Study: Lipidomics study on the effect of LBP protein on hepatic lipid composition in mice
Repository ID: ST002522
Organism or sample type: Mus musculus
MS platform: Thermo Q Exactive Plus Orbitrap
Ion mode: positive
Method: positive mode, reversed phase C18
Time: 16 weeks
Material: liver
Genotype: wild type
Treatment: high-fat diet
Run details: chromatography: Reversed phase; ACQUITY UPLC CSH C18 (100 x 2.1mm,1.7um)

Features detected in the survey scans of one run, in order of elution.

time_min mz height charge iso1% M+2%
20.32 925.7491 1.4e5 - - -
20.34 365.1072 1.2e6 1 15 -
20.34 413.2682 2.2e5 - - -
20.34 532.8338 1.3e5 - - -
20.34 232.0626 1.1e5 - - -
20.37 277.9115 4.4e5 - - -
20.37 388.2560 1.7e5 - - -
20.39 873.7357 1.0e6 1 57 19
20.39 899.7512 6.2e5 1 61 -
20.39 845.7046 6.1e5 1 58 22
20.39 901.7654 6.1e5 - - -
20.39 871.7200 3.6e5 1 55 -
20.39 564.3621 2.1e5 1 21 -
20.39 608.3893 1.5e5 - - -
20.39 903.7709 1.4e5 - - -
20.39 433.0953 1.2e5 - - -
20.39 652.4158 1.1e5 - - -
20.41 345.8993 4.6e5 - - -
20.41 228.2699 1.7e5 - - -
20.41 927.7839 1.5e5 - - -
20.41 218.9211 1.1e5 - - -
20.43 312.8901 1.5e5 - - -
20.43 308.8599 1.3e5 - - -
20.46 216.9240 3.4e5 - - -
20.46 310.0100 1.2e5 - - -
20.48 295.9581 4.2e5 - - -
20.48 363.9458 1.4e5 - - -
20.48 267.9630 1.3e5 - - -
20.50 876.8065 1.9e6 1 53 -
20.50 874.7914 1.4e6 1 62 -
20.50 879.7480 5.1e5 - - -
20.50 902.8210 4.5e5 1 68 -
20.50 872.7765 4.0e5 - - -
20.50 900.8074 3.3e5 - - -
20.50 898.7918 2.5e5 - - -
20.50 352.8995 1.7e5 - - -
20.50 392.9960 1.0e5 - - -
20.53 420.8875 2.6e5 - - -
20.53 481.8754 2.1e5 - - -
20.55 556.8639 1.8e5 - - -
20.57 549.8634 2.2e5 - - -
20.57 488.8758 2.1e5 - - -
20.57 472.9051 1.2e5 - - -
20.60 232.1169 3.0e5 - - -
20.60 838.8443 2.6e5 - - -
20.60 589.8568 1.5e5 - - -
20.60 624.8525 1.4e5 - - -
20.60 692.8398 1.2e5 - - -
20.60 760.8277 1.1e5 - - -
20.62 566.8920 7.3e5 - - -
20.62 634.8807 5.1e5 - - -
20.62 413.8873 3.2e5 - - -
20.62 301.1422 2.3e5 - - -
20.62 317.9042 1.7e5 - - -
20.62 906.8345 1.7e5 - - -
20.64 498.9042 1.1e6 1 7 -
20.64 702.8684 4.5e5 - - -
20.64 770.8561 3.3e5 1 12 -
20.64 504.8618 1.3e5 - - -
20.67 430.9164 1.7e6 1 7 3
20.67 362.9282 1.0e6 - - -
20.67 294.9406 2.7e5 - - -
20.67 560.8748 2.5e5 - - -
20.67 242.9269 2.4e5 - - -
20.67 576.8475 2.4e5 - - -
20.67 446.8902 1.9e5 - - -
20.67 644.8361 1.8e5 - - -
20.67 540.8931 1.5e5 - - -
20.67 696.8511 1.4e5 - - -
20.67 608.8811 1.4e5 - - -
20.67 712.8237 1.4e5 - - -
20.67 378.9024 1.3e5 - - -
20.67 764.8390 1.2e5 - - -
20.67 453.8800 9.8e4 - - -
20.69 492.8871 3.3e5 - - -
20.69 508.8600 2.8e5 - - -
20.69 628.8634 2.1e5 - - -
20.69 368.8849 2.0e5 - - -
20.69 436.8732 1.8e5 - - -
20.69 514.8781 1.5e5 - - -
20.69 476.9093 1.4e5 - - -
20.69 544.8971 1.3e5 - - -
20.69 780.8115 1.3e5 - - -
20.69 572.8497 1.1e5 - - -
20.69 582.8660 1.1e5 - - -
20.69 974.8199 1.1e5 - - -
20.69 227.9562 1.0e5 - - -
20.69 640.8378 1.0e5 - - -
20.72 272.9459 2.5e5 - - -
20.72 340.9334 1.6e5 - - -
20.74 408.9214 1.8e5 - - -
20.76 440.8718 4.6e5 1 11 14
20.76 300.8969 2.0e5 - - -
20.79 895.7191 2.7e6 1 61 -
20.79 885.7916 2.3e6 1 62 21
20.79 898.7897 2.2e6 1 68 -
20.79 873.7354 1.8e6 1 61 18
20.79 829.7302 1.5e6 1 57 17
20.79 922.7905 1.5e6 - - -
20.79 855.7453 1.4e6 1 57 -
20.79 924.8047 1.4e6 1 61 -
20.79 907.8543 1.3e6 - - -
20.79 877.7351 1.3e6 1 58 -
20.79 926.8192 1.2e6 1 56 -
20.79 907.7754 1.2e6 1 54 -
20.79 896.7752 1.1e6 - - -
20.79 905.7606 1.0e6 1 62 -
20.79 846.7597 1.0e6 1 55 -
20.79 901.7649 1.0e6 1 57 -
20.79 853.7358 9.3e5 1 57 -
20.79 893.7034 8.8e5 1 61 -
20.79 930.8509 8.6e5 1 64 -
20.79 928.8348 8.3e5 1 55 -
20.79 845.7053 8.1e5 1 51 17
20.79 871.7197 7.7e5 1 55 -
20.79 903.7428 7.3e5 1 67 -
20.79 870.7607 7.0e5 - - -
20.79 921.7324 6.9e5 1 57 -
20.79 304.8961 6.5e5 - - -
20.79 923.7484 6.5e5 1 61 -
20.79 909.7907 6.4e5 1 49 -
20.79 932.8657 6.0e5 - - -
20.79 919.7183 5.5e5 1 65 -
20.79 869.7055 5.4e5 - - -
20.79 424.8991 5.3e5 - - -
20.79 929.7545 4.3e5 - - -
20.79 913.8224 4.2e5 - - -
20.79 911.8061 4.2e5 - - -
20.79 943.7197 4.1e5 1 61 -
20.79 946.8827 3.9e5 - - -
20.79 945.7334 3.9e5 - - -
20.79 579.5375 3.6e5 - - -
20.79 577.5222 3.6e5 1 42 -
20.79 356.9113 3.5e5 - - -
20.79 851.7154 3.4e5 - - -
20.79 928.7482 3.2e5 - - -
20.79 372.8838 3.1e5 - - -
20.79 931.7742 2.9e5 - - -
20.79 261.1324 1.4e5 - - -
20.81 232.9093 1.3e5 - - -
20.90 760.5899 6.5e5 1 48 -
20.90 758.5745 6.2e5 1 49 -
20.90 782.5744 5.9e5 1 45 -
20.90 786.6056 5.6e5 1 45 -
20.90 810.6058 4.8e5 1 61 -
20.90 806.5745 3.3e5 1 56 -
20.90 784.5881 2.5e5 - - -
20.90 930.8521 2.4e5 - - -
20.90 788.6191 2.3e5 - - -
20.90 787.6731 1.8e5 - - -
20.90 808.5880 1.6e5 - - -
20.90 768.5585 1.5e5 - - -
20.90 834.6061 1.4e5 - - -
21.09 876.8063 1.8e6 1 53 -
21.09 874.7909 1.4e6 1 65 -
21.09 852.8068 9.7e5 1 61 19
21.09 881.7619 9.4e5 1 54 -
21.09 879.7469 8.3e5 1 58 -
21.09 902.8217 7.2e5 1 64 -
21.09 880.8369 6.5e5 1 60 21
21.09 904.8370 6.1e5 1 57 -
21.09 850.7911 5.5e5 1 51 -
21.09 824.7756 5.4e5 1 59 -
21.09 897.7355 5.4e5 1 53 -
21.09 895.7198 5.4e5 - - -
21.09 872.7758 4.7e5 1 49 -
21.09 848.7756 4.4e5 1 54 -
21.09 857.7621 4.3e5 1 63 -
21.09 900.8063 4.2e5 1 72 -
21.09 760.5899 4.2e5 1 43 -
21.09 758.5748 4.0e5 1 41 -
21.09 782.5748 3.7e5 1 49 -
21.09 829.7310 3.1e5 1 46 -
21.09 786.6060 3.0e5 1 50 -
21.09 810.6059 2.9e5 1 56 -
21.09 877.7342 2.9e5 1 59 -
21.09 806.5750 2.8e5 1 51 -
21.09 853.7330 2.8e5 - - -
21.09 855.7463 2.4e5 1 59 -
21.09 898.7914 2.2e5 - - -
21.09 885.7934 2.1e5 1 69 -
21.09 905.7634 2.1e5 - - -
21.09 907.7777 2.0e5 - - -
21.09 893.7044 1.9e5 - - -
21.09 908.8681 1.9e5 - - -
21.09 846.7601 1.8e5 - - -
21.09 871.7199 1.6e5 - - -
21.09 869.7044 1.5e5 - - -
21.09 903.7445 1.4e5 - - -
21.21 758.5752 8.0e5 1 47 -
21.21 782.5751 7.7e5 1 52 -
21.21 806.5754 5.6e5 1 53 -
21.21 760.5897 5.2e5 1 43 -
21.21 810.6064 3.3e5 1 54 -
21.21 786.6061 3.3e5 - - -
21.21 496.3434 1.3e5 - - -
21.44 786.6060 1.2e5 - - -
21.49 876.8063 5.2e5 1 61 -
21.49 874.7909 4.0e5 1 61 -
21.49 852.8068 3.4e5 1 50 17
